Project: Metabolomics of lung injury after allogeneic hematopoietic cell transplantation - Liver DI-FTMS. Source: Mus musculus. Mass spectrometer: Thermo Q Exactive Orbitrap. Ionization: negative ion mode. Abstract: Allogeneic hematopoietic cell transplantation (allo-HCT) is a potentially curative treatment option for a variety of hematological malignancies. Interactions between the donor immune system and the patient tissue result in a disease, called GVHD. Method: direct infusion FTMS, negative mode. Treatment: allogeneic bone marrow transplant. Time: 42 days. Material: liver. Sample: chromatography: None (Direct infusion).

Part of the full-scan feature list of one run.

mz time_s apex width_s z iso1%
847.584 150 6.3e4 108 - -
1587.689 150 6.0e4 59 - -
742.541 155 2.9e5 248 - -
1419.809 155 1.4e5 404 - -
1453.811 155 1.4e5 409 - -
851.582 155 9.8e4 113 - -
827.583 155 9.6e4 135 - -
1450.796 155 8.9e4 135 - -
769.551 161 2.4e5 442 - -
939.716 161 1.1e5 189 1 94
852.590 161 1.1e5 70 - -
792.556 161 8.1e4 124 - -
775.571 161 7.4e4 97 - -
216.082 166 8.3e5 54 1 9
563.362 166 8.1e4 415 - -
1152.826 171 5.8e5 377 1 20
1252.820 171 5.7e5 404 1 23
1052.832 171 5.4e5 269 1 19
1418.806 171 5.2e5 409 - -
1352.813 171 5.0e5 409 - -
1452.808 171 4.6e5 420 - -
952.838 171 3.9e5 393 1 17
886.847 171 3.9e5 296 - -
1086.834 171 3.8e5 356 - -
1218.818 171 3.7e5 404 - -
1118.824 171 2.9e5 356 - -
852.845 171 2.2e5 296 - -
1319.815 171 1.1e5 399 - -
820.855 171 1.1e5 350 - -
654.496 171 9.3e4 54 - -
872.576 171 8.6e4 43 - -
1187.831 171 7.6e4 178 - -
1384.804 177 2.4e5 366 - -
1284.810 177 1.8e5 264 - -
1586.803 177 1.1e5 415 - -
828.587 177 8.0e4 81 - -
1588.683 177 7.5e4 145 - -
831.583 177 7.4e4 296 - -
986.840 182 4.1e5 409 - -
743.542 182 1.3e5 32 - -
851.586 182 1.2e5 151 - -
922.749 182 8.7e4 264 1 86
829.594 182 8.4e4 102 - -
918.836 182 6.9e4 81 - -
1518.799 188 4.9e5 415 - -
786.853 188 2.3e5 399 - -
1485.801 188 9.2e4 350 - -
853.577 188 7.1e4 135 - -
879.753 188 6.5e4 32 - -
219.176 193 2.3e6 86 - -
793.536 193 1.7e6 27 - -
202.078 193 5.0e5 183 - -
913.707 193 2.5e5 22 - -
720.861 193 7.9e4 97 - -
904.340 193 7.7e4 102 - -
824.523 193 7.3e4 54 - -
924.761 193 7.2e4 48 - -
925.765 193 6.9e4 43 - -
655.509 193 5.8e4 54 - -
896.735 198 3.9e5 119 - -
823.572 198 3.9e5 65 1 63
868.564 198 3.6e5 27 - -
916.726 198 3.0e5 86 - -
1286.822 198 2.8e5 409 - -
799.556 198 2.6e5 140 - -
800.560 198 2.3e5 151 - -
907.777 198 1.9e5 226 - -
866.710 198 1.8e5 156 - -
921.752 198 1.5e5 296 - -
939.723 198 1.4e5 205 - -
828.590 198 1.1e5 81 - -
869.721 198 1.1e5 248 1 63
1585.795 198 1.1e5 415 - -
861.676 198 7.9e4 32 - -
911.798 198 7.7e4 189 - -
878.751 198 7.2e4 27 - -
854.580 204 8.4e4 436 - -
877.742 204 7.8e4 92 - -
832.587 204 7.3e4 54 - -
887.850 204 7.0e4 70 - -
876.740 204 6.7e4 70 - -
926.721 204 6.4e4 27 - -
1318.812 209 4.7e5 415 - -
1484.798 209 2.9e5 404 - -
1386.815 209 2.2e5 420 - -
1018.830 209 1.9e5 366 - -
872.576 209 8.9e4 43 - -
250.976 209 7.2e4 259 - -
874.736 209 7.0e4 59 - -
824.577 220 2.3e5 113 - -
1087.837 220 8.3e4 205 - -
829.574 220 7.7e4 27 - -
881.761 220 7.1e4 65 - -
925.712 220 7.0e4 216 - -
742.532 220 6.9e4 48 - -
821.568 225 6.4e5 506 - -
868.564 225 3.4e5 124 - -
923.712 225 1.4e5 43 - -
852.590 225 9.6e4 38 1 81
870.715 225 9.1e4 242 - -
911.791 225 8.0e4 162 - -
872.724 225 6.4e4 102 - -
793.536 231 1.6e6 135 - -
890.711 231 7.8e5 151 - -
767.544 231 5.8e5 345 - -
846.570 231 4.2e5 329 1 18
896.738 231 3.3e5 361 - -
913.707 231 2.8e5 264 - -
916.727 231 2.8e5 156 - -
819.519 231 1.6e5 32 - -
743.544 231 1.5e5 356 - -
940.725 231 1.5e5 92 1 52
922.756 231 1.1e5 259 1 75
827.587 231 9.4e4 124 - -
869.713 231 8.6e4 307 - -
769.537 231 8.3e4 59 - -
872.730 231 7.7e4 97 - -
926.722 231 7.7e4 38 - -
803.579 231 7.5e4 242 - -
873.732 231 7.5e4 97 - -
875.734 231 7.1e4 178 - -
922.764 231 7.1e4 140 - -
879.753 231 7.1e4 97 - -
897.592 231 7.1e4 259 - -
925.720 231 6.6e4 108 - -
851.570 236 8.7e4 469 - -
954.690 241 7.6e4 237 - -
629.484 241 6.7e4 226 - -
219.176 247 2.6e6 59 - -
823.574 247 3.4e5 124 - -
919.741 247 1.7e5 178 - -
852.591 247 9.0e4 59 - -
878.751 252 7.1e4 38 - -
810.601 252 6.5e4 59 - -
202.079 258 5.7e6 248 - -
565.440 258 1.0e5 372 - -
874.735 258 6.5e4 38 - -
173.442 263 1.1e5 70 - -
808.528 263 6.7e4 38 - -
801.563 268 1.7e5 302 - -
919.742 268 1.6e5 296 - -
908.781 268 1.4e5 189 - -
872.577 268 9.6e4 70 - -
942.740 268 7.4e4 48 - -
880.758 268 6.6e4 70 - -
800.560 274 1.9e5 70 - -
793.504 274 7.6e4 205 - -
943.736 274 7.5e4 92 - -
876.744 274 6.9e4 27 - -
871.720 274 6.8e4 216 - -
884.539 274 5.9e4 32 - -
794.518 279 5.7e4 32 - -
940.726 290 1.1e5 70 - -
806.589 290 6.1e4 59 - -
220.179 295 6.2e5 59 - -
828.590 301 8.5e4 75 - -
769.537 301 7.5e4 81 - -
1500.708 301 6.5e4 48 - -
805.586 301 6.4e4 43 - -
872.528 306 7.2e4 108 - -
824.523 311 5.9e4 38 - -
870.724 317 5.8e4 32 - -
804.582 322 5.4e4 43 - -
1447.967 328 6.1e4 81 - -
219.176 333 4.7e6 75 - -
852.591 333 8.4e4 102 - -
919.754 338 1.2e5 75 - -
940.724 338 1.0e5 43 - -
873.734 338 6.1e4 32 - -
824.570 344 1.8e5 232 - -
873.728 349 5.8e4 48 - -
799.557 355 2.2e5 172 - -
868.523 355 9.3e4 183 - -
868.565 360 2.8e5 129 - -
742.540 360 2.0e5 48 - -
827.587 360 8.0e4 92 - -
219.176 365 4.7e6 38 - -
851.585 365 8.1e4 119 - -
821.527 365 7.4e4 65 - -
716.617 365 6.0e4 108 - -
216.082 371 7.7e5 43 1 9
872.577 371 7.8e4 75 - -
767.508 371 7.6e4 210 - -
821.518 371 6.4e4 167 - -
816.520 371 6.0e4 119 - -
823.574 382 2.9e5 102 - -
329.153 382 7.9e4 199 - -
1354.708 382 7.4e4 269 - -
1074.827 382 6.6e4 172 - -
802.517 382 5.5e4 48 - -
1324.814 387 8.6e4 334 - -
773.536 387 8.2e4 199 - -
795.520 387 8.0e4 205 - -
884.539 387 7.4e4 145 - -
794.518 387 7.0e4 129 - -
859.527 387 6.8e4 102 - -
531.306 387 6.3e4 92 - -
1388.695 387 6.3e4 102 - -
748.523 387 6.1e4 48 - -
631.490 387 6.1e4 48 - -
742.541 392 2.0e5 178 - -
1588.683 392 7.4e4 237 - -
860.530 392 6.7e4 129 - -
823.532 392 5.4e4 48 - -
219.176 398 5.4e6 27 - -
1488.689 398 9.4e4 269 - -
1141.822 398 8.1e4 172 - -
220.147 398 7.0e4 75 - -
870.530 398 6.9e4 113 - -
1434.717 398 6.5e4 140 - -
824.523 398 6.3e4 38 - -
1447.968 398 5.9e4 43 - -
1334.722 398 5.6e4 108 - -
291.200 403 1.0e5 221 - -
771.520 408 8.7e4 205 - -
742.504 408 6.6e4 210 - -
219.176 414 5.2e6 22 - -
1439.807 414 1.6e5 447 - -
325.185 414 1.3e5 232 - -
1224.820 414 6.1e4 86 - -
745.504 414 5.5e4 48 - -
819.520 419 1.9e5 242 - -
1500.708 419 8.3e4 129 - -
1039.832 419 8.3e4 167 - -
1576.721 419 7.4e4 178 - -
202.079 425 5.5e6 97 - -
277.185 425 8.1e4 172 - -
1376.733 425 6.8e4 113 - -
1487.696 425 6.4e4 145 - -
1273.806 430 1.1e5 496 - -
173.442 430 8.4e4 92 - -
1254.715 430 8.2e4 119 - -
1539.801 430 7.2e4 162 - -
1400.714 430 5.6e4 75 - -
847.583 430 5.5e4 32 - -
219.176 435 5.3e6 27 1 16
216.082 441 8.3e5 43 - -
1442.725 441 8.2e4 269 - -
1118.824 446 1.7e5 43 - -
1390.806 446 6.5e4 119 - -
1286.705 452 6.5e4 172 - -
1384.805 457 1.2e5 38 - -
1424.808 457 7.1e4 162 - -
1534.710 457 6.2e4 81 - -
219.176 462 4.5e6 38 - -
251.166 468 1.1e5 259 - -
925.710 473 8.5e4 97 1 76
745.551 473 6.2e4 113 - -
1118.824 478 1.3e5 81 - -
851.585 478 9.3e4 140 - -
654.496 478 8.5e4 162 - -
852.591 478 8.4e4 86 - -
808.528 478 7.6e4 194 - -
202.079 484 5.0e6 32 - -
793.537 484 1.4e6 129 - -
219.174 484 3.3e5 97 - -
913.707 484 2.8e5 27 1 79
800.560 484 1.8e5 183 - -
921.751 484 1.6e5 119 1 59
942.726 484 8.8e4 119 - -
871.727 484 8.2e4 92 - -
880.756 484 8.2e4 70 - -
631.490 484 7.2e4 102 - -
926.767 484 7.2e4 48 - -
847.584 484 7.0e4 86 - -
201.071 484 6.8e4 92 - -
805.585 484 6.4e4 32 - -
823.570 489 3.0e5 97 - -
939.723 489 1.6e5 75 - -
923.713 489 1.4e5 275 - -
872.575 489 9.0e4 75 - -
942.742 489 7.6e4 86 - -
828.586 489 7.2e4 75 - -
1587.690 489 6.6e4 162 - -
216.082 495 8.0e5 43 - -
877.748 495 8.2e4 86 - -
852.574 495 6.9e4 113 - -
824.523 495 6.9e4 102 - -
897.739 500 3.3e5 113 - -
852.590 500 8.9e4 22 - -
944.742 500 5.8e4 38 - -
911.799 505 9.2e4 97 1 76
196.843 505 7.8e4 162 - -
738.583 505 7.5e4 216 - -
914.711 511 2.4e5 54 - -
1484.798 511 1.2e5 75 - -
829.594 511 7.0e4 286 - -
219.176 516 3.9e6 32 - -
1516.779 516 1.3e5 97 - -
923.768 516 7.8e4 48 - -
216.082 522 7.7e5 38 - -
794.549 522 7.0e5 151 - -
897.744 522 3.5e5 59 - -
917.739 522 3.2e5 124 - -
919.746 522 2.0e5 108 - -
920.749 522 1.9e5 102 1 49
801.564 522 1.6e5 59 - -
866.707 522 1.3e5 216 - -
827.587 522 9.9e4 86 - -
924.761 522 8.2e4 43 - -
801.572 522 8.0e4 48 - -
829.577 522 8.0e4 216 - -
849.645 522 7.9e4 97 - -
629.475 522 7.6e4 70 - -
925.720 522 7.5e4 86 1 92
874.729 522 7.2e4 97 - -
868.546 522 7.1e4 43 - -
655.509 522 6.8e4 92 - -
804.581 522 6.7e4 65 - -
630.496 522 6.7e4 65 - -
1376.733 522 6.2e4 54 - -
820.468 522 6.1e4 81 - -
768.533 527 1.9e5 48 - -
1318.811 527 1.8e5 32 - -
1416.786 527 1.2e5 86 - -
826.584 527 1.1e5 140 - -
942.733 527 1.1e5 86 - -
874.737 527 7.8e4 97 - -
904.340 527 7.6e4 97 - -
862.679 527 6.6e4 38 - -
832.587 527 6.5e4 54 - -
1186.805 527 6.5e4 75 - -
927.772 527 6.4e4 59 - -
889.707 532 1.1e6 108 - -
846.571 532 3.7e5 151 - -
899.750 532 3.2e5 70 - -
824.578 532 2.2e5 199 - -
939.721 532 1.7e5 27 1 92
909.786 532 1.5e5 108 - -
908.789 532 1.3e5 92 - -
867.720 532 1.2e5 38 - -
869.721 532 1.1e5 108 - -
851.588 532 1.0e5 70 - -
954.691 532 9.6e4 108 - -
911.790 532 9.0e4 113 1 86
872.578 532 8.5e4 43 - -
871.719 532 8.5e4 119 - -
1352.790 532 8.4e4 81 - -
828.591 532 8.4e4 54 - -
878.742 532 8.0e4 102 - -
877.739 532 8.0e4 97 - -
872.723 532 7.9e4 97 - -
925.765 532 7.9e4 97 - -
629.484 532 7.9e4 145 - -
876.744 532 7.8e4 54 - -
679.509 532 7.7e4 409 - -
875.732 532 7.6e4 92 - -
736.494 532 5.9e4 38 - -
846.562 538 4.1e5 113 - -
923.712 538 1.6e5 54 1 83
939.718 538 9.9e4 194 - -
853.594 538 8.5e4 259 1 85
873.734 538 8.4e4 92 - -
849.663 538 8.1e4 162 - -
809.599 538 6.5e4 38 - -
219.176 543 4.8e6 32 1 16
793.537 543 1.5e6 48 - -
917.738 543 3.6e5 22 - -
799.557 543 2.4e5 108 1 37
800.560 543 2.0e5 70 - -
799.565 543 9.1e4 97 - -
861.676 543 9.0e4 108 - -
769.537 543 8.6e4 75 - -
872.731 543 8.3e4 81 - -
878.751 543 8.1e4 92 - -
1386.792 543 7.4e4 59 - -
853.577 543 7.2e4 92 - -
803.579 543 6.9e4 75 - -
890.711 549 8.7e5 97 - -
896.740 549 4.1e5 86 1 44
823.575 549 3.7e5 59 - -
916.727 549 3.4e5 108 - -
868.565 549 3.3e5 92 - -
900.755 549 3.0e5 27 1 47
913.708 549 2.9e5 65 - -
1284.801 549 2.6e5 97 1 25
896.749 549 2.5e5 75 1 72
1350.793 549 2.3e5 97 - -
1450.787 549 2.3e5 97 1 28
1184.807 549 2.2e5 97 - -
919.754 549 2.2e5 97 1 72
1384.794 549 2.2e5 92 - -
907.777 549 2.1e5 124 1 81
919.737 549 2.1e5 108 1 72
866.711 549 2.0e5 97 - -
1250.800 549 1.8e5 97 - -
1550.780 549 1.5e5 97 - -
907.786 549 1.4e5 108 - -
846.580 549 1.2e5 145 - -
923.761 549 9.8e4 92 1 83
879.754 549 9.3e4 81 1 81
943.736 549 9.0e4 86 - -
870.724 549 8.9e4 113 - -
922.765 549 8.8e4 86 - -
870.715 549 8.8e4 113 - -
875.741 549 8.4e4 97 1 87
926.769 549 8.0e4 43 - -
873.726 549 7.8e4 102 - -
926.723 549 7.7e4 32 - -
885.676 549 7.6e4 43 - -
